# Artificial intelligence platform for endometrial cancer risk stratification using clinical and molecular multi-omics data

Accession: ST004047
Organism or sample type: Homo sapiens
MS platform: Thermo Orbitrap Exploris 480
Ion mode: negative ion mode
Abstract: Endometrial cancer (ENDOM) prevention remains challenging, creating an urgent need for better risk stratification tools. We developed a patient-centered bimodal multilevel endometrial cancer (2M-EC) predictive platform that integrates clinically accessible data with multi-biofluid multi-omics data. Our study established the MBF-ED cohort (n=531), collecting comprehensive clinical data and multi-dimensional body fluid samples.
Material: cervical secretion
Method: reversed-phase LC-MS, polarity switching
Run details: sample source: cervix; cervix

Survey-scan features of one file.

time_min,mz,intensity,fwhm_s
7.14,331.191,4.5e5,5
7.14,397.161,4.3e5,4
7.14,315.158,3.6e5,4
7.14,457.182,3.5e5,3
7.14,275.165,2.8e5,4
7.14,353.129,2.2e5,5
7.15,220.147,2.5e6,4
7.15,659.322,2.3e6,3
7.15,585.285,2.0e6,4
7.15,187.134,7.7e5,4
7.15,116.921,7.0e5,33
7.15,205.123,3.1e5,3
7.15,349.238,3.0e5,4
7.15,362.291,2.6e5,5
7.15,722.317,2.2e5,3
7.16,96.960,2.0e6,24
7.16,719.343,1.4e6,4
7.16,399.221,8.4e5,6
7.16,313.181,7.1e5,3
7.16,511.250,3.1e5,3
7.16,695.299,2.6e5,3
7.16,185.118,2.4e5,7
7.16,209.085,2.4e5,3
7.17,235.134,2.0e6,3
7.17,254.623,5.8e5,10
7.19,407.280,5.5e5,4
7.19,126.905,3.4e5,7
7.20,101.061,7.8e5,29
7.20,249.113,2.5e5,5
7.21,227.165,8.9e5,5
7.21,242.176,4.6e5,5
7.21,310.239,3.3e5,6
7.21,299.165,3.3e5,5
7.21,469.364,3.2e5,4
7.22,292.228,4.0e5,3
7.22,237.113,3.3e5,3
7.23,401.302,7.9e5,5
7.23,352.216,7.1e5,4
7.23,191.108,6.0e5,6
7.23,339.217,3.4e5,4
7.24,489.213,2.8e6,4
7.24,429.192,7.0e5,5
7.24,263.628,5.2e5,13
7.24,475.197,3.0e5,3
7.24,465.168,3.0e5,3
7.26,257.176,1.3e6,4
7.26,237.126,4.7e5,4
7.26,213.150,3.9e5,6
7.26,301.202,3.8e5,5
7.26,248.132,3.2e5,3
7.26,279.158,2.5e5,4
7.26,436.213,2.3e5,4
7.28,297.147,2.6e6,5
7.28,379.150,2.4e5,5
7.29,413.197,1.5e6,4
7.29,530.310,1.2e6,4
7.29,367.212,1.2e6,3
7.29,231.175,5.3e5,5
7.29,247.170,4.6e5,4
7.29,343.212,4.2e5,4
7.29,533.284,4.1e5,4
7.29,449.215,2.5e5,4
7.29,291.160,2.3e5,3
7.29,445.296,2.1e5,5
7.30,317.212,1.9e6,4
7.30,101.934,1.3e6,5
7.30,179.108,1.1e6,3
7.30,291.196,9.6e5,4
7.30,255.196,4.2e5,5
7.30,457.119,3.7e5,3
7.30,567.317,3.4e5,4
7.31,390.240,1.3e6,4
7.31,395.190,3.5e5,7
7.31,290.212,2.3e5,4
7.32,235.170,1.7e6,4
7.32,222.077,3.7e5,4
7.33,275.165,1.1e6,4
7.33,419.230,1.1e6,4
7.33,223.134,7.9e5,5
7.33,289.106,5.2e5,3
7.33,335.186,2.2e5,4
7.34,301.181,1.6e6,3
7.34,391.285,1.2e6,4
7.34,302.079,9.5e5,5
7.34,342.228,7.0e5,6
7.34,279.127,3.0e5,4
7.34,227.108,2.2e5,7
7.35,391.191,1.7e6,4
7.35,305.223,1.0e6,4
7.35,193.123,7.9e5,3
7.35,605.166,4.3e5,5
7.36,374.291,2.0e6,4
7.36,372.275,1.4e6,9
7.36,314.270,3.6e5,3
7.36,287.223,3.5e5,5
7.37,249.149,2.2e6,4
7.37,325.148,6.9e5,13
7.37,233.103,6.5e5,3
7.37,243.196,5.0e5,5
7.37,379.249,3.6e5,5
7.37,423.176,3.3e5,4
7.38,585.286,2.3e6,3
7.38,316.017,3.8e5,5
7.38,219.175,2.9e5,5
7.38,242.213,2.2e5,3
7.40,285.126,1.2e6,5
7.41,300.254,7.9e5,4
7.41,481.281,7.1e5,5
7.41,399.221,5.6e5,7
7.41,417.226,4.3e5,4
7.41,213.150,3.8e5,4
7.41,248.165,2.7e5,3
7.41,737.408,2.2e5,5
7.42,677.223,1.4e6,4
7.42,265.157,1.0e6,4
7.42,283.101,6.4e5,5
7.42,308.190,5.3e5,3
7.42,693.383,3.9e5,5
7.42,347.099,3.8e5,4
7.42,290.125,3.4e5,3
7.42,467.202,3.4e5,4
7.42,431.316,2.2e5,4
7.43,315.196,2.5e6,3
7.43,649.356,5.9e5,5
7.43,266.103,4.3e5,3
7.44,473.252,2.2e6,5
7.44,561.304,1.4e6,5
7.44,605.330,8.7e5,5
7.44,511.229,2.5e5,5
7.44,555.255,2.4e5,4
7.45,517.278,1.8e6,5
7.45,101.061,8.0e5,15
7.46,314.270,9.7e5,5
7.46,307.191,7.3e5,4
7.46,275.165,5.8e5,4
7.46,249.186,4.4e5,5
7.46,360.275,2.8e5,3
7.46,350.247,2.2e5,3
7.47,498.289,1.2e6,5
7.47,126.905,4.6e5,7
7.47,363.254,3.0e5,5
7.48,251.114,1.8e6,3
7.48,362.176,7.7e5,3
7.48,327.163,5.2e5,19
7.48,235.100,2.8e5,4
7.50,372.275,1.7e6,4
7.50,101.934,1.4e6,10
7.50,239.067,9.3e5,5
7.50,312.254,9.0e5,4
7.50,257.176,5.0e5,3
7.50,329.137,4.8e5,3
7.50,234.103,3.4e5,3
7.50,353.182,2.8e5,3
7.50,253.111,2.4e5,3
7.50,281.152,2.2e5,3
7.51,311.223,2.0e6,4
7.51,241.181,4.7e5,4
7.51,398.937,3.0e5,5
7.52,225.111,1.0e6,3
7.52,292.228,7.5e5,5
7.52,402.190,5.4e5,4
7.52,301.121,3.0e5,5
7.53,169.123,2.7e6,4
7.53,399.215,1.3e6,3
7.53,279.010,1.1e6,3
7.53,242.101,6.0e5,4
7.53,126.012,5.2e5,3
7.53,321.129,3.3e5,4
7.53,215.082,2.4e5,4
7.53,251.126,2.3e5,7
7.53,352.249,2.3e5,3
7.53,299.201,2.2e5,3
7.54,333.207,1.8e6,5
7.54,354.265,4.1e5,3
7.54,283.191,2.7e5,6
7.54,415.211,2.3e5,3
7.55,305.212,9.9e5,4
7.55,271.191,8.3e5,5
7.55,479.264,4.3e5,5
7.55,345.205,3.5e5,3
7.55,279.127,3.3e5,5
7.55,309.207,2.8e5,8
7.56,308.067,2.4e5,4
7.56,325.179,2.3e5,4
7.57,96.960,1.9e6,28
7.57,300.254,4.2e5,4
7.57,113.926,4.2e5,34
7.57,387.215,3.0e5,5
7.57,370.259,2.3e5,7
7.58,345.168,2.1e6,4
7.58,233.191,1.4e6,4
7.58,577.350,1.2e6,3
7.58,401.231,9.4e5,4
7.58,404.205,8.8e5,3
7.58,117.929,7.6e5,9
7.58,384.140,7.4e5,4
7.58,74.991,7.4e5,4
7.58,93.001,6.9e5,3
7.58,298.047,6.7e5,3
7.58,447.134,6.2e5,4
7.58,198.897,4.5e5,17
7.58,321.207,4.3e5,4
7.58,189.139,3.6e5,3
7.58,439.140,3.3e5,4
7.58,463.168,3.1e5,4
7.58,229.180,2.8e5,6
7.58,305.223,2.3e5,5
7.58,135.048,2.3e5,3
7.59,127.001,1.6e6,62
7.59,335.139,1.4e6,3
7.59,367.148,1.4e6,3
7.59,231.175,1.1e6,4
7.59,357.121,5.2e5,4
7.59,367.212,4.9e5,5
7.59,315.137,4.3e5,3
7.59,599.332,4.3e5,3
7.59,175.113,4.0e5,3
7.59,369.205,3.5e5,4
7.59,221.118,3.4e5,3
7.59,444.161,2.5e5,5
7.59,196.902,2.3e5,5
7.61,101.934,1.9e6,17
7.61,701.332,1.9e6,3
7.61,185.911,3.9e5,82
7.61,310.238,3.7e5,9
7.61,314.270,3.6e5,7
7.61,211.134,3.6e5,5
7.61,288.619,2.5e5,7
7.62,118.927,2.5e5,30
7.62,359.222,2.2e5,5
7.63,237.126,2.8e6,5
7.63,315.196,1.3e6,5
7.63,239.165,6.2e5,3
7.63,364.192,3.3e5,3
7.64,74.025,1.3e6,28
7.64,243.953,7.2e5,82
7.64,215.165,4.8e5,3
7.64,87.045,2.7e5,163
7.64,319.129,2.2e5,5
7.65,417.228,9.8e5,3
7.65,313.238,6.8e5,5
7.65,677.288,3.2e5,3
7.65,737.308,2.6e5,4
7.65,201.113,2.4e5,7
7.66,291.160,5.4e5,3
7.67,361.238,6.7e5,6
7.67,307.122,4.8e5,3
7.67,257.212,2.9e5,5
7.67,263.129,2.6e5,5
7.67,349.238,2.3e5,5
7.68,368.976,1.8e6,4
7.68,407.280,4.4e5,4
7.68,412.966,3.6e5,5
7.68,379.249,2.7e5,6
7.69,292.228,5.6e5,5
7.69,491.184,4.4e5,4
7.71,255.631,4.1e5,6
7.71,269.131,3.4e5,4
7.71,332.236,3.1e5,3
7.71,281.139,2.4e5,3
7.72,339.164,8.2e5,19
7.72,257.176,7.4e5,3
7.72,342.265,4.7e5,4
7.72,337.133,4.2e5,3
7.72,296.259,4.1e5,3
7.73,335.223,8.8e5,7
7.73,267.196,4.7e5,5
7.73,367.158,4.7e5,46
7.74,220.147,1.9e6,4
7.74,323.186,1.0e6,3
7.74,277.144,9.5e5,4
7.74,231.175,5.1e5,8
7.74,293.212,3.9e5,6
7.75,232.171,3.5e5,3
7.76,309.207,9.1e5,5
7.76,376.226,9.0e5,5
7.76,473.289,5.9e5,4
7.76,298.238,3.1e5,5
7.76,451.306,2.5e5,4
7.77,521.275,3.2e5,3
7.77,447.275,2.6e5,4
7.77,403.285,2.4e5,3
7.78,101.061,7.7e5,5
7.79,313.181,2.1e6,4
7.79,297.116,7.7e5,4
7.79,129.976,4.4e5,110
7.80,230.155,7.4e5,3
7.80,315.254,5.5e5,5
7.80,255.196,4.8e5,5
7.80,435.359,4.3e5,4
7.80,371.243,3.2e5,3
7.80,358.176,2.6e5,5
7.80,325.148,2.3e5,15
7.80,249.153,2.2e5,11
7.82,341.179,6.7e5,19
7.82,283.110,5.8e5,5
7.82,507.179,2.8e5,3
7.82,495.380,2.4e5,5
7.83,367.191,1.4e6,3
7.83,183.139,1.4e6,3
7.83,285.207,1.3e6,4
7.83,112.986,8.6e5,81
7.83,223.134,5.2e5,3
7.83,403.246,3.5e5,4
7.83,195.139,3.4e5,8
7.84,567.275,2.7e6,4
7.84,470.349,3.3e5,4
7.84,463.306,2.8e5,5
7.84,329.233,2.5e5,5
7.85,101.934,2.0e6,3
7.85,275.165,9.5e5,4
7.86,241.181,3.6e5,5
7.86,219.175,2.7e5,5
7.87,323.223,6.3e5,5
7.87,306.117,4.2e5,4
7.87,328.213,3.7e5,4
7.87,603.251,2.9e5,5
7.87,281.143,2.7e5,5
7.88,253.142,1.7e6,4
7.88,116.921,1.3e6,26
7.88,248.165,1.2e6,3
7.88,117.929,8.9e5,33
7.88,220.171,5.9e5,3
7.88,239.126,4.6e5,4
7.88,256.116,3.1e5,4
7.88,270.207,2.9e5,4
7.88,429.332,2.6e5,3
7.88,276.874,2.3e5,25
7.89,342.265,5.3e5,4
7.89,215.165,3.3e5,5
7.89,262.181,3.1e5,3
7.89,349.238,2.9e5,6
7.89,340.249,2.6e5,4
7.89,332.236,2.3e5,4
7.90,315.254,1.1e6,4
7.90,307.122,4.1e5,5
7.90,278.249,4.0e5,5
7.90,194.906,3.7e5,35
7.90,229.181,2.7e5,4
7.93,74.025,1.2e6,13
7.93,101.061,8.2e5,8
7.93,498.263,3.6e5,5
7.93,511.304,2.3e5,5
7.94,281.152,1.4e6,5
7.94,333.207,1.3e6,4
7.94,337.133,1.1e6,4
7.94,327.163,4.7e5,5
7.94,288.106,2.9e5,3
7.94,237.117,2.9e5,5
7.95,271.228,2.1e6,9
7.95,431.317,1.3e6,5
7.95,526.315,6.3e5,4
7.95,526.257,4.4e5,3
7.96,256.192,9.0e5,4
7.96,452.278,6.5e5,4
7.96,246.150,4.8e5,3
7.97,315.196,2.5e6,7
7.97,275.165,1.1e6,3
7.97,560.323,2.9e5,3
7.98,297.243,7.6e5,5
7.98,119.947,7.4e5,70
7.99,484.364,7.9e5,4
7.99,418.973,5.6e5,4
8.00,325.184,3.9e5,21
8.00,373.274,2.3e5,3
8.02,101.061,8.8e5,5
8.02,237.149,6.0e5,3
8.02,307.177,2.6e5,3
8.03,293.212,1.2e6,12
8.03,353.179,6.5e5,15
8.03,683.322,6.2e5,3
8.03,571.853,2.5e5,20
8.04,116.921,1.1e6,5
8.04,435.102,9.3e5,5
8.04,312.254,3.5e5,4
8.04,377.231,2.8e5,5
8.04,328.286,2.7e5,3
8.04,336.221,2.2e5,4
8.05,291.196,2.3e6,3
8.05,101.934,1.9e6,5
8.05,263.150,7.5e5,3
8.05,310.239,4.8e5,4
8.05,719.299,2.7e5,5
8.05,277.217,2.7e5,11
8.05,459.857,2.2e5,44
8.06,241.181,4.6e5,6
8.07,552.331,1.6e6,5
8.07,265.157,5.0e5,5
8.07,281.142,2.2e5,5
8.08,325.178,1.7e6,5
8.08,478.294,1.5e6,5
8.08,626.346,1.1e6,4
8.08,552.308,6.8e5,3
8.08,343.228,6.6e5,4
8.08,374.880,2.8e5,30
8.08,419.276,2.4e5,3
8.09,355.195,7.4e5,16
8.09,486.876,5.1e5,21
8.09,279.127,4.6e5,4
8.09,276.160,4.4e5,3
